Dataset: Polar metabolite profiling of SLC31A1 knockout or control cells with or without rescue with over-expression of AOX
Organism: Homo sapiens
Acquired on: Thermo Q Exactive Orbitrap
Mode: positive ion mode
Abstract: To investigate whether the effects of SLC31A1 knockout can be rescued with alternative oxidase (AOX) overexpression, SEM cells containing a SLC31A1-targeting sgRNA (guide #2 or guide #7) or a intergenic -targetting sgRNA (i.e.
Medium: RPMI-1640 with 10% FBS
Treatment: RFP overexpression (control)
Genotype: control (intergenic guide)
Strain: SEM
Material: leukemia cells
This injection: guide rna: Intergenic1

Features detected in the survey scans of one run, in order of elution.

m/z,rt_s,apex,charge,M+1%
188.092,185,2.2e5,-,-
599.056,185,8.6e4,-,-
432.278,185,4.2e4,-,-
157.133,185,4.0e4,-,-
286.248,185,3.9e4,-,-
219.057,185,3.8e4,-,-
905.889,186,2.8e5,1,41
217.071,186,1.2e5,-,-
532.015,186,8.0e4,-,-
313.175,186,4.6e4,-,-
150.027,186,4.2e4,-,-
528.910,186,3.8e4,-,-
523.955,188,2.0e5,-,-
548.010,188,8.3e4,-,-
97.652,188,6.3e4,-,-
194.085,188,5.8e4,-,-
199.108,188,4.5e4,-,-
627.925,188,4.4e4,-,-
196.060,188,4.4e4,-,-
913.844,188,4.2e4,-,-
268.081,188,3.6e4,-,-
476.004,188,3.4e4,-,-
271.045,189,3.8e5,1,16
311.073,189,2.4e5,-,-
137.071,189,2.1e5,-,-
126.055,189,1.3e5,-,-
156.065,189,9.8e4,-,-
213.099,189,8.9e4,-,-
187.060,189,6.8e4,-,-
116.071,189,5.3e4,-,-
147.076,189,5.3e4,-,-
153.066,189,4.6e4,-,-
198.113,189,3.4e4,-,-
473.263,189,3.2e4,-,-
701.553,189,3.2e4,-,-
139.075,189,3.1e4,-,-
139.050,191,2.2e5,-,-
139.087,191,1.9e5,-,-
101.071,191,1.5e5,-,-
290.087,191,9.8e4,-,-
